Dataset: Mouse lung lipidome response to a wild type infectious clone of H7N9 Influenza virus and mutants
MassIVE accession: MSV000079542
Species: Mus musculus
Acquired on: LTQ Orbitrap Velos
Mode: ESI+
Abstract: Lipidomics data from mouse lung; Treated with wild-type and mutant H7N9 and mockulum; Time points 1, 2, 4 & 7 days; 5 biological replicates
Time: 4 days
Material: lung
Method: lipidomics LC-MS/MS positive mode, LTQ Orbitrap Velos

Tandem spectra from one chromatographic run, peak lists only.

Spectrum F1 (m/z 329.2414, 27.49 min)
312.335	4
311.213	36
284.322	8
269.168	7
268.294	19
255.192	7
252.989	100
251.869	3
250.993	43
197.169	4
195.151	5
187.225	3
176.953	7
175.062	7

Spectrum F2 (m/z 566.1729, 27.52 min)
549.287	24
548.333	66
547.531	26
531.391	11
521.481	46
520.635	20
506.345	15
503.489	36
468.445	22
461.228	19
425.373	15
411.230	100
371.159	10
297.116	15

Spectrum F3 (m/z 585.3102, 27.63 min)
568.415	35
567.344	83
553.489	15
549.442	9
540.600	35
539.835	13
527.427	29
525.368	29
522.430	41
511.318	9
509.362	9
497.391	10
341.376	10
194.955	100

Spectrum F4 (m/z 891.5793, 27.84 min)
873.558	100
861.634	79
845.861	40
804.687	47
770.667	34
706.703	87
592.445	24
552.403	31
525.359	18
524.231	43
507.267	31
506.346	59
505.305	21
219.077	32

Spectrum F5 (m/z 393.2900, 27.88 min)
375.289	23
281.153	100
280.157	69
279.139	20
263.024	16
262.092	15
169.038	13
168.063	14
166.983	14
151.005	43
149.991	77
148.972	81
114.075	27
113.094	34

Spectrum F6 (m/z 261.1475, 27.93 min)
252.835	10
244.063	19
243.143	100
225.262	11
219.137	18
216.124	27
205.217	13
203.087	21
201.128	21
197.151	10
187.235	24
177.087	15
175.061	9
149.152	11

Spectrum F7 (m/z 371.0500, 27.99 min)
354.978	34
353.077	31
352.336	5
329.846	3
328.939	100
325.233	5
311.015	16
295.028	12
268.965	4
259.112	41
241.210	12
194.976	24
146.970	9
128.958	10

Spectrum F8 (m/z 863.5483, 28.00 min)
776.534	16
678.548	26
666.340	6
656.567	21
596.307	5
462.987	6
282.991	5
254.899	5
207.997	100
185.075	7
184.072	37
179.895	5
130.067	5
120.966	25

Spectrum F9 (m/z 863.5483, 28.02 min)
846.299	9
845.577	72
831.673	15
827.744	12
813.631	10
805.587	9
804.641	14
776.610	72
762.550	9
740.689	8
678.712	100
677.681	14
656.758	26
207.952	12

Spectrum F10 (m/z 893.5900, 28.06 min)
875.589	77
863.452	35
857.820	17
847.658	13
837.585	14
835.701	31
834.610	17
833.421	22
808.665	26
807.640	14
806.645	18
772.600	18
708.691	100
594.450	15

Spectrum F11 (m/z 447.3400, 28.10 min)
431.109	73
430.467	13
429.355	33
402.360	8
389.310	4
384.140	7
343.068	4
335.293	6
307.207	44
289.093	100
167.066	4
149.044	7
141.048	80
99.078	16

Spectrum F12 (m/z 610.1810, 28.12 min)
418.993	7
415.034	10
400.983	13
355.068	100
344.976	5
299.061	22
285.008	39
281.050	15
266.998	6
239.094	17
221.083	32
184.073	3
167.055	5
149.044	18

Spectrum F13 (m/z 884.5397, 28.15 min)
797.502	100
666.332	13
663.352	5
648.319	10
645.302	3
574.870	3
539.752	3
513.230	15
438.046	3
358.113	3
305.977	4
251.802	3
184.072	34
132.984	3

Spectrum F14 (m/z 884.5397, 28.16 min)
866.649	34
854.656	9
852.571	7
838.536	10
826.742	4
825.667	6
798.576	5
797.577	100
699.609	42
666.377	14
663.492	5
648.439	8
624.580	5
604.430	6

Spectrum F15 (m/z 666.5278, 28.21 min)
649.422	19
648.460	70
634.614	29
621.489	28
603.591	25
589.483	97
571.503	100
481.453	44
333.256	34
325.306	48
315.175	87
299.372	16
273.223	15
239.237	32

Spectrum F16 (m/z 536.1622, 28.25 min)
415.035	42
359.027	13
355.068	3
344.975	22
341.016	12
326.965	6
299.060	100
281.050	73
239.094	6
225.042	4
223.062	10
221.083	12
167.055	13
149.044	54

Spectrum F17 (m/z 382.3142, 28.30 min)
382.310	14
341.232	13
323.223	14
307.965	6
284.058	5
207.106	6
158.058	6
103.075	100

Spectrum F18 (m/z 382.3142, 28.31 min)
365.262	25
364.322	46
346.339	4
341.132	7
340.130	4
337.307	39
323.323	11
322.240	7
319.216	7
311.364	5
282.827	5
224.220	3
175.081	55
103.063	100

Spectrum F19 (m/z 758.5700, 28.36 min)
740.537	18
713.420	5
699.623	11
698.634	4
617.804	4
575.571	4
573.525	7
504.241	5
503.135	37
429.113	27
355.172	7
341.083	7
281.071	43
184.027	100

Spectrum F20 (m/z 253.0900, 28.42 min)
235.130	100
217.162	22
211.059	55
207.253	11
197.153	10
195.013	56
193.094	14
177.137	4
175.183	6
168.988	10
165.158	5
137.102	5
123.042	6
97.129	5

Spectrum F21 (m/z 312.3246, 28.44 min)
295.270	75
294.220	100
284.313	17
276.270	21
270.150	22
267.124	47
256.279	22
255.219	12
254.114	14
252.265	26
226.973	8
183.181	13
169.133	9
152.182	7

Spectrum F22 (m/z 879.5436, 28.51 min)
862.541	17
861.758	31
823.619	30
821.615	10
820.661	40
819.568	15
793.571	67
792.534	100
778.460	15
748.008	7
694.565	21
691.795	11
689.470	9
502.523	8

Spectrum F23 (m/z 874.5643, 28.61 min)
856.665	40
842.751	6
838.614	12
824.654	7
816.687	6
815.524	11
787.510	41
769.548	5
733.678	11
703.351	6
689.679	100
630.256	5
590.334	9
524.365	11

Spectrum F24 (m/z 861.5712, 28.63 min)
843.656	13
825.607	3
787.612	7
774.647	7
770.660	7
676.664	12
648.453	12
592.271	100
554.483	4
552.440	3
524.338	5
498.221	10
486.398	3
219.132	7

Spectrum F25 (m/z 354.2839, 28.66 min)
337.244	32
336.409	8
319.313	1
318.395	1
309.252	4
296.240	1
294.245	1
267.050	2
175.055	69
103.062	100

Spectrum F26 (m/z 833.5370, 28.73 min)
746.474	12
745.470	7
592.262	17
546.257	6
498.221	25
486.220	25
380.179	12
356.070	4
355.068	6
219.173	82
213.089	16
184.072	38
163.111	100
107.049	68

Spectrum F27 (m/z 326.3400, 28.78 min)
326.337	100
309.186	19
308.202	43
291.273	5
290.293	9
284.240	9
281.211	16
280.261	4
266.157	5
253.062	4
250.963	88
183.137	5
175.026	10
163.158	3

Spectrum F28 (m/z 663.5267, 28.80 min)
646.529	8
645.450	34
631.550	33
627.782	6
619.500	6
618.681	7
607.443	100
605.528	14
603.586	9
573.530	6
565.673	10
551.409	12
478.450	5
299.240	5

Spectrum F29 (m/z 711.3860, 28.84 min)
693.543	23
682.045	3
666.571	4
665.496	4
653.362	100
651.528	2
648.673	3
613.573	5
588.117	5
525.324	4
475.101	2
425.519	3
393.304	2
347.042	2

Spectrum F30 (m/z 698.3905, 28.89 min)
681.493	30
680.487	35
654.438	11
653.383	57
638.551	14
635.538	16
617.695	16
600.573	36
599.535	13
574.581	22
557.442	100
513.535	13
369.139	12
295.197	9

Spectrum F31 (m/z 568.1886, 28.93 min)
551.381	3
550.457	4
549.636	1
523.304	13
519.947	2
519.171	100
510.351	1
505.449	5
503.086	2
487.454	1
463.372	2
371.115	39
355.086	2
281.185	1

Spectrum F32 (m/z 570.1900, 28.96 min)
553.397	11
552.302	6
525.436	8
521.110	100
519.592	3
507.482	3
505.184	5
488.380	2
483.325	3
385.397	3
373.103	29
372.172	6
371.207	9
281.150	3

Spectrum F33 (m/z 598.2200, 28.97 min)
580.438	2
535.069	2
521.124	100
520.180	10
519.256	1
505.137	9
447.210	2
373.670	1
373.045	34
372.091	9
371.132	12
357.124	4
355.065	1
283.076	2

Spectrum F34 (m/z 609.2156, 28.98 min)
592.478	25
591.524	100
590.569	38
579.600	10
573.594	12
564.622	29
563.706	30
555.522	12
551.103	19
549.417	24
545.511	22
511.547	17
461.521	12
267.292	18

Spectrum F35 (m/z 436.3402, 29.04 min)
436.346	5
309.218	5
304.293	4
170.036	4
167.033	7
167.000	5
149.023	55
131.044	4
119.858	4
107.129	4
100.112	100
98.984	27

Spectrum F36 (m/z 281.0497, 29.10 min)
264.263	14
263.143	100
253.145	4
246.302	5
245.189	32
239.150	5
235.215	14
222.978	7
221.073	36
211.045	4
207.109	10
193.211	4
149.073	5
123.061	7

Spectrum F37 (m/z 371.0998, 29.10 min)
355.068	11
353.042	2
329.006	6
310.996	7
285.008	22
268.949	9
266.998	3
195.035	100
192.896	3
184.855	1
159.014	2
134.978	1
118.983	2
116.968	24

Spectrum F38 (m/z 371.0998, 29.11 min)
355.065	100
353.197	3
329.023	11
311.198	2
294.953	1
259.128	11
241.134	3
194.984	3
146.981	3
128.956	4

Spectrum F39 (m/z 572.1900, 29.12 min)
558.742	5
555.488	13
554.363	24
537.387	5
536.412	4
527.400	6
523.262	100
522.137	7
512.300	6
509.451	9
409.127	5
375.157	17
374.115	10
373.178	16

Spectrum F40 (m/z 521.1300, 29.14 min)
505.957	2
505.059	100
503.482	8
502.394	8
476.493	2
475.573	2
461.467	2
417.065	2
301.040	1
299.018	2
283.024	30
282.024	12
281.014	24
221.125	2

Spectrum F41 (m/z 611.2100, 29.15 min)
415.032	12
401.984	13
356.069	100
355.068	74
300.061	19
299.061	17
286.009	32
285.008	18
281.049	14
266.991	8
239.094	12
222.083	15
221.082	37
149.044	21

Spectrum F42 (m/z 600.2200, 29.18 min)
583.463	4
582.559	5
537.463	2
523.157	100
522.215	11
521.435	3
507.164	7
375.097	21
374.074	10
373.082	16
372.174	5
371.128	2
358.133	2
283.055	3

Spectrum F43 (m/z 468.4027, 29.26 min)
451.319	23
450.401	24
449.515	2
433.305	4
423.918	4
423.265	100
410.241	3
408.350	4
405.303	10
391.381	17
390.775	3
380.425	2
350.318	2
135.035	19

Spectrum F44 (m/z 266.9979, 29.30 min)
249.131	100
248.214	8
239.164	10
231.151	20
221.093	7
211.072	27
209.093	14
207.057	10
193.053	6
169.089	14
165.177	6
155.059	5
123.144	9
109.051	6

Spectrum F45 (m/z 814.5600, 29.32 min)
796.554	11
778.627	1
756.688	2
727.572	1
715.646	1
714.534	1
674.495	1
673.572	12
655.584	3
630.674	3
629.642	100
628.655	5
627.634	3
184.016	3

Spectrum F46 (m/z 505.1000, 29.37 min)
361.025	12
346.973	36
345.977	9
344.976	14
301.058	40
300.061	15
299.061	30
283.047	32
282.049	12
281.049	27
167.055	23
151.041	24
150.043	16
149.044	100

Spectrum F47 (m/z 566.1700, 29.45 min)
548.404	8
368.423	4
321.832	4
212.796	4
184.072	100
159.142	4
134.071	3
131.861	5
109.884	4
104.107	44
95.084	4
93.961	4

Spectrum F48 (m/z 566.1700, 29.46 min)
549.469	8
548.422	100
547.697	8
524.936	6
521.219	46
506.454	6
503.487	12
468.483	6
372.130	14
366.317	4
299.119	7
281.115	6
267.275	4
184.043	18

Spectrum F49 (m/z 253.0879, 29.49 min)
236.204	6
235.139	100
225.088	5
217.160	24
211.089	80
207.237	14
195.070	75
193.107	20
189.214	5
179.124	5
177.118	5
169.089	6
151.167	7
138.970	5

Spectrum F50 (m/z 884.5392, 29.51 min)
805.497	7
799.948	6
797.501	100
620.321	6
513.231	60
465.232	43
403.217	6
311.986	6
304.315	7
184.072	57
148.829	6
142.948	9
124.937	12
109.907	6

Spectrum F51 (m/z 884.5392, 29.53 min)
866.708	21
852.575	6
841.069	4
826.660	4
825.200	8
820.541	3
799.681	5
798.778	5
797.671	100
796.561	2
699.651	36
677.618	2
642.572	2
624.592	3

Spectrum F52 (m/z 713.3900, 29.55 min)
695.653	88
683.640	15
677.280	16
668.431	40
655.469	100
654.532	14
653.477	16
632.502	28
626.480	15
615.659	71
591.908	15
572.568	24
496.551	19
457.326	23

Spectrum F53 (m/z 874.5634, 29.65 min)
856.620	71
842.599	27
838.675	14
824.767	38
815.814	16
806.718	14
787.610	29
756.656	20
733.668	7
702.572	38
690.723	7
689.769	100
524.587	7
184.059	9

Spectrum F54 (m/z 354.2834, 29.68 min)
337.213	36
336.400	11
335.389	1
319.292	1
309.196	4
294.014	1
266.875	3
175.031	78
103.062	100

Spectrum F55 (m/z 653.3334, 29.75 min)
623.302	2
621.292	2
597.281	29
541.234	1
447.740	4
447.133	100
417.127	3
401.169	3
391.064	21
383.182	4
369.149	4
353.137	6
339.144	2
323.154	2

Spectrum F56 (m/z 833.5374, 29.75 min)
746.477	26
745.475	7
650.585	5
359.025	7
356.067	11
355.069	13
299.059	9
285.007	5
251.163	5
221.083	7
219.173	64
185.076	10
184.072	100
149.044	8

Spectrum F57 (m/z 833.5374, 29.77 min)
815.643	29
783.651	16
774.664	22
770.601	18
760.446	22
747.572	100
746.734	46
704.471	23
683.547	27
649.689	29
648.591	58
356.124	31
355.097	29
219.182	19

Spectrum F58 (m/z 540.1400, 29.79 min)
523.264	100
522.603	73
521.421	14
507.168	25
496.288	5
495.381	34
494.675	7
482.438	7
477.478	35
459.467	9
368.214	6
284.120	5
283.161	7
255.286	6

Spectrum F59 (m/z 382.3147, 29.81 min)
365.236	10
364.252	36
346.273	5
338.204	4
337.225	37
325.248	3
324.324	4
323.345	8
322.144	10
319.246	5
267.201	4
194.249	3
175.033	61
103.039	100

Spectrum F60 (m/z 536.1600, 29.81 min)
503.105	7
415.035	58
359.027	15
344.974	13
341.016	9
326.964	4
299.060	100
281.050	74
239.094	6
223.063	10
221.083	12
167.055	10
149.044	48
147.065	3

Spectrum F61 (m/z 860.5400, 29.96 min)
843.735	8
842.708	46
828.680	9
824.758	13
817.791	7
810.769	7
801.559	13
773.601	42
772.534	6
762.727	7
675.586	100
657.646	11
653.737	14
207.962	9

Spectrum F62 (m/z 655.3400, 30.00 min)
625.440	4
599.329	4
449.168	100
448.192	88
447.177	34
403.194	3
402.278	4
393.105	16
392.085	21
391.095	12
385.289	3
355.216	5
354.241	6
353.212	4

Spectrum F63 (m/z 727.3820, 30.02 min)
709.596	9
708.635	2
670.317	3
669.379	100
668.741	13
667.518	6
663.521	3
654.411	68
653.606	12
629.688	30
628.971	2
607.668	5
586.488	3
440.469	2

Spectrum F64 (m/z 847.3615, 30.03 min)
847.355	12
829.370	9
800.465	5
717.254	32
715.252	10
595.236	24
577.224	58
547.211	9
297.964	5
290.854	5
195.035	46
185.076	9
184.072	100
116.967	7

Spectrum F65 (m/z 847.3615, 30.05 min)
829.485	100
811.649	12
797.553	19
717.397	38
715.387	15
706.547	32
662.712	42
653.356	43
641.344	28
606.693	16
595.410	34
577.334	72
496.388	19
194.960	20

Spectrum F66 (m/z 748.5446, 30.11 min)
748.552	11
731.364	4
730.568	100
689.585	1
688.564	1
650.593	2
607.607	2
605.577	2
563.550	2
385.314	1
364.291	2
183.993	21

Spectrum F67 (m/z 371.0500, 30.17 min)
355.123	92
354.217	4
353.149	23
352.270	5
329.017	100
325.272	5
311.064	13
295.085	8
259.126	69
241.135	22
203.077	4
195.015	26
147.030	17
129.003	19

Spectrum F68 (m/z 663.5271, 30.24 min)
646.436	5
645.549	24
644.521	5
631.644	5
618.437	5
607.399	100
606.563	4
605.384	47
603.530	5
565.561	21
551.396	19
547.498	7
478.415	10
184.060	6

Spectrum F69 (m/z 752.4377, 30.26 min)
735.633	14
734.462	28
717.233	4
707.487	5
693.537	17
689.630	6
671.446	7
654.222	7
653.362	100
611.568	18
392.328	14
389.427	4
364.329	13
184.089	5

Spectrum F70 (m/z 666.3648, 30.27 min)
621.308	100
565.246	13
509.183	41
453.121	8
433.152	6
335.176	10
279.114	9
271.205	7
223.051	4
215.142	2
213.163	1

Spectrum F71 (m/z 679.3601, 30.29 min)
661.765	85
660.572	55
634.446	55
633.607	46
623.491	83
621.400	50
619.577	100
605.538	49
579.696	52
507.269	55
487.299	55
431.386	40
367.248	43
183.979	45

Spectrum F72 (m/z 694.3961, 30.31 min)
677.595	13
676.605	43
675.622	12
649.546	9
648.353	6
636.526	8
631.552	15
622.378	9
621.431	100
617.543	6
613.607	7
553.556	6
551.572	29
509.516	36

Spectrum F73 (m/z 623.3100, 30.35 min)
623.314	100
435.158	19
434.156	50
433.152	28
378.094	7
377.090	7
322.031	3
321.028	4
296.112	3
295.108	3
244.996	8
239.046	3
148.120	5
147.116	9

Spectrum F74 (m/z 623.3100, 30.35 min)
567.305	24
566.310	24
511.234	12
510.253	20
509.249	7
454.151	8
435.200	25
434.202	100
433.200	69
378.118	12
377.102	10
352.193	6
295.087	6
279.013	5

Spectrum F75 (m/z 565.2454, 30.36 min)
510.007	2
509.187	100
453.110	7
377.110	1
335.156	19
279.087	6
271.137	10
243.093	1
241.137	3
223.077	1
215.076	4

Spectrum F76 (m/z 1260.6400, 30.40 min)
1216.580	5
1179.940	15
951.621	7
950.727	100
652.474	19
509.125	16

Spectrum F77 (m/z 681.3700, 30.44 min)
664.589	15
663.490	41
662.535	16
639.277	13
636.558	6
625.484	5
622.431	100
621.377	57
617.550	6
595.697	5
572.542	5
500.596	12
371.375	6
184.102	6

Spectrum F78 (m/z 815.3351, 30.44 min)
685.224	3
630.545	3
342.305	1
207.997	2
195.035	71
185.076	6
184.073	100
134.978	1
124.999	4
116.968	29

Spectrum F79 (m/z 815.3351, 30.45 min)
797.633	12
796.631	9
778.657	3
771.404	5
755.352	3
675.497	4
674.548	12
673.561	7
634.469	6
630.591	62
629.617	50
628.622	5
194.959	100
184.053	25

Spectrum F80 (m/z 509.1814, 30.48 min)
453.884	9
453.167	100
397.149	6
297.201	2
279.205	10
241.104	2
223.137	15

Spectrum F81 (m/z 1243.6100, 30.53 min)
1223.590	7
1212.321	7
1183.750	5
1131.443	4
1102.812	2
1036.660	2
1031.534	3
1024.766	4
855.723	4
694.529	6
623.462	29
622.410	100
621.360	48
434.176	3

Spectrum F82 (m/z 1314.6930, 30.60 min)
1297.557	45
1296.386	95
1254.266	100
1229.220	64
1211.426	49
1058.240	59
1030.497	80
884.790	59
877.931	81
848.465	70
781.653	98
689.447	58
655.624	62
341.185	48

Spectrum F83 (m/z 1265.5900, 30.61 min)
645.325	59
644.333	100
643.327	60

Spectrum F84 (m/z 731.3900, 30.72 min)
713.653	29
695.881	6
675.585	12
668.464	6
646.366	8
644.506	7
633.644	35
590.565	13
546.471	20
481.367	29
365.280	6
364.359	7
185.038	12
184.032	100

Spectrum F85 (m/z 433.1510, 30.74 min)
378.085	2
377.097	100
335.183	2
322.896	2
321.031	29
279.101	19
271.211	1
244.972	10
226.997	1
223.043	6
215.122	7
193.105	1
187.164	1
159.038	2

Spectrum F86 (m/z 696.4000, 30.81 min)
679.482	12
678.463	41
651.448	18
640.448	9
637.442	10
636.318	10
633.651	9
623.297	20
622.464	9
621.366	100
609.366	10
598.583	16
511.446	46
305.255	11

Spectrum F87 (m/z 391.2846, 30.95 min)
373.296	6
289.136	1
279.106	100
260.993	22
247.060	2
233.055	2
167.018	21
148.974	89
141.121	1
113.066	30
71.092	11

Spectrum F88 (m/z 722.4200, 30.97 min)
623.312	6
509.173	2
456.237	1
276.806	1
185.076	4
184.072	21
178.126	1
168.157	1
127.010	1
102.118	2
101.115	31
100.112	100

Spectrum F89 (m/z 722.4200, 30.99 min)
705.580	19
704.607	27
686.526	8
662.579	9
659.615	15
635.526	7
624.607	10
623.354	100
622.396	39
621.460	12
579.661	5
537.562	6
359.281	8
184.085	19

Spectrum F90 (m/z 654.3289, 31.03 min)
637.303	54
621.450	63
598.269	88
587.832	40
581.233	67
556.541	42
448.173	65
369.182	100
262.299	44
184.071	73
150.194	42
119.085	55
95.085	93
91.054	64

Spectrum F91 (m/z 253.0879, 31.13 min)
235.196	100
217.207	25
211.087	84
207.113	16
197.098	10
195.983	8
194.942	85
193.011	21
177.080	5
168.925	10
151.055	6
141.102	6
123.115	6
109.140	6
